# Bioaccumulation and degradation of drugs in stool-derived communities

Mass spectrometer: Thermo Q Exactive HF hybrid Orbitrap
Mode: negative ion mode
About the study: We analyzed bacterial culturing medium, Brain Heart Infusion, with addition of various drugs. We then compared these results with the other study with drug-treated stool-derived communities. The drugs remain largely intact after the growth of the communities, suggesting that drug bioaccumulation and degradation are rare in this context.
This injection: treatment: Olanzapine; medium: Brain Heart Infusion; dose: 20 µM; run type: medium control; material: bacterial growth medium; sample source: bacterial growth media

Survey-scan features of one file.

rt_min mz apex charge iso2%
2.30 667.841 1.8e5 - -
2.30 501.916 1.4e5 - -
2.30 538.929 1.4e5 - -
2.30 312.193 1.3e5 - -
2.31 397.246 6.8e5 - -
2.31 409.184 5.5e5 - -
2.31 431.230 5.4e5 1 -
2.31 410.170 4.1e5 1 -
2.31 337.152 3.3e5 - -
2.31 372.812 1.6e5 - -
2.31 245.093 1.6e5 - -
2.31 384.155 1.5e5 - -
2.31 144.045 1.3e5 - -
2.31 300.135 1.3e5 - -
2.31 392.194 1.3e5 - -
2.32 291.099 1.0e6 1 -
2.32 363.179 1.0e6 - -
2.32 247.112 6.7e5 1 -
2.32 466.803 4.8e5 - -
2.32 298.010 4.7e5 - -
2.32 214.919 3.4e5 - -
2.32 634.727 3.1e5 - -
2.32 370.815 2.9e5 - -
2.32 153.032 2.1e5 - -
2.32 375.060 2.1e5 - -
2.32 288.851 1.9e5 - -
2.32 383.970 1.6e5 - -
2.32 717.819 1.6e5 - -
2.32 279.084 1.5e5 - -
2.32 464.805 1.4e6 - -
2.32 261.124 1.2e6 1 -
2.32 548.767 1.0e6 1 40
2.32 299.138 8.1e5 - -
2.32 381.972 6.9e5 - -
2.32 425.205 5.4e5 - -
2.32 632.729 5.2e5 - -
2.32 465.933 4.1e5 - -
2.32 549.895 3.2e5 - -
2.32 633.857 2.6e5 - -
2.32 716.690 2.3e5 - -
2.32 439.220 1.9e5 - -
2.32 718.689 1.5e5 - -
2.32 800.651 1.4e5 - -
2.33 293.151 6.2e5 1 -
2.33 200.067 4.6e5 - -
2.33 429.218 3.9e5 1 -
2.33 224.115 3.2e5 - -
2.33 170.057 3.1e5 - -
2.33 131.084 2.3e5 - -
2.33 176.092 2.2e5 - -
2.33 468.148 2.0e5 - -
2.33 211.082 2.0e5 - -
2.33 243.171 1.6e5 - -
2.33 345.086 1.5e5 - -
2.34 197.066 8.3e5 - -
2.34 243.062 5.1e5 1 -
2.34 332.165 4.1e5 - -
2.34 282.156 2.2e5 - -
2.34 389.194 1.8e5 - -
2.34 152.064 1.6e5 - -
2.34 141.066 1.3e5 - -
2.34 318.158 9.4e5 - -
2.34 130.115 6.0e5 - -
2.34 130.061 5.8e5 - -
2.34 364.163 3.6e5 - -
2.34 196.946 2.4e5 - -
2.34 454.777 1.6e5 - -
2.35 311.102 1.1e6 1 6
2.35 119.034 8.8e5 - -
2.35 310.151 7.8e5 1 -
2.35 333.178 5.2e5 - -
2.35 287.173 5.0e5 - -
2.35 395.063 1.8e5 - -
2.35 498.203 1.5e5 - -
2.36 210.124 5.2e5 - -
2.36 237.099 2.8e5 - -
2.36 344.219 1.5e6 1 -
2.36 357.215 5.8e5 - -
2.36 185.045 3.8e5 - -
2.36 362.175 2.7e5 - -
2.36 263.117 2.1e5 - -
2.36 228.137 2.0e5 - -
2.36 218.103 2.0e5 - -
2.36 455.288 1.9e5 - -
2.36 421.222 1.9e5 - -
2.36 260.071 1.5e5 - -
2.36 123.056 1.3e5 - -
2.36 232.119 1.3e5 - -
2.37 265.989 1.2e6 - -
2.37 527.247 1.2e6 1 -
2.37 229.083 9.2e5 - -
2.37 71.013 8.2e5 - -
2.37 361.107 6.4e5 - -
2.37 364.188 6.2e5 1 -
2.37 348.160 6.2e5 1 -
2.37 360.131 6.1e5 - -
2.37 336.170 6.1e5 - -
2.37 210.088 6.0e5 - -
2.37 406.105 5.6e5 - -
2.37 360.099 4.9e5 - -
2.37 448.231 4.8e5 1 -
2.37 480.257 4.6e5 1 -
2.37 377.194 4.5e5 - -
2.37 401.241 4.4e5 - -
2.37 491.194 4.4e5 - -
2.37 537.304 4.2e5 1 -
2.37 61.987 4.1e5 - -
2.37 267.986 4.1e5 - -
2.37 172.061 4.0e5 - -
2.37 272.125 3.9e5 - -
2.37 284.071 3.0e5 - -
2.37 334.177 2.8e5 - -
2.37 194.012 2.6e5 - -
2.37 180.899 2.5e5 - -
2.37 399.188 2.4e5 - -
2.37 240.099 2.4e5 - -
2.37 231.098 2.3e5 - -
2.37 274.022 2.3e5 - -
2.37 385.246 2.3e5 - -
2.37 389.184 2.2e5 - -
2.37 461.241 2.2e5 - -
2.37 454.268 2.1e5 - -
2.37 245.097 2.0e5 - -
2.37 355.163 2.0e5 - -
2.37 235.072 1.9e5 - -
2.37 346.162 1.9e5 - -
2.37 492.257 1.9e5 - -
2.37 424.122 1.8e5 - -
2.37 94.980 1.7e5 - -
2.37 136.076 1.7e5 - -
2.37 362.136 1.6e5 - -
2.37 415.256 1.6e5 - -
2.37 160.841 1.6e5 - -
2.37 183.041 1.6e5 - -
2.37 289.141 1.6e5 - -
2.37 413.204 1.5e5 - -
2.37 687.421 1.5e5 - -
2.37 231.992 1.4e5 - -
2.37 477.284 1.4e5 - -
2.37 500.226 1.4e5 - -
2.38 161.045 1.5e6 - -
2.38 113.024 1.3e6 1 -
2.38 266.088 1.1e6 - -
2.38 256.059 9.0e5 - -
2.38 254.067 8.9e5 1 -
2.38 101.024 6.0e5 - -
2.38 201.088 5.8e5 - -
2.38 220.082 4.1e5 - -
2.38 128.071 4.0e5 - -
2.38 131.034 3.9e5 - -
2.38 350.172 3.9e5 1 -
2.38 354.126 3.7e5 - -
2.38 275.089 3.4e5 - -
2.38 427.256 3.0e5 - -
2.38 311.108 3.0e5 - -
2.38 501.305 2.9e5 - -
2.38 242.052 2.7e5 - -
2.38 615.315 2.6e5 - -
2.38 258.056 2.6e5 - -
2.38 352.165 2.4e5 - -
2.38 94.994 2.3e5 - -
2.38 317.021 2.1e5 - -
2.38 286.141 1.9e5 - -
2.38 147.066 1.9e5 - -
2.38 243.146 1.9e5 - -
2.38 257.114 1.8e5 - -
2.38 429.272 1.6e5 - -
2.38 260.125 1.4e5 - -
2.38 206.057 1.3e5 - -
2.38 652.369 1.3e5 - -
2.38 366.180 1.3e5 - -
2.39 296.099 1.0e6 1 -
2.39 551.284 9.5e5 1 -
2.39 279.135 9.2e5 1 -
2.39 356.183 8.1e5 1 -
2.39 545.283 7.6e5 1 -
2.39 819.427 6.2e5 1 12
2.39 189.040 5.9e5 - -
2.39 201.124 5.4e5 - -
2.39 366.046 5.4e5 - -
2.39 364.128 5.0e5 - -
2.39 283.069 4.3e5 - -
2.39 387.150 4.1e5 - -
2.39 371.230 3.8e5 - -
2.39 395.167 3.7e5 - -
2.39 324.193 3.4e5 - -
2.39 313.114 3.1e5 - -
2.39 453.235 3.1e5 - -
2.39 211.072 2.1e5 - -
2.39 74.024 1.9e5 - -
2.39 413.241 1.8e5 - -
2.39 440.252 1.7e5 - -
2.39 174.077 1.7e5 - -
2.39 366.125 1.4e5 - -
2.39 277.071 1.3e5 - -
2.39 427.176 1.5e6 1 -
2.39 174.040 9.9e5 1 -
2.39 241.094 5.4e5 - -
2.39 399.164 4.7e5 - -
2.39 393.200 3.1e5 - -
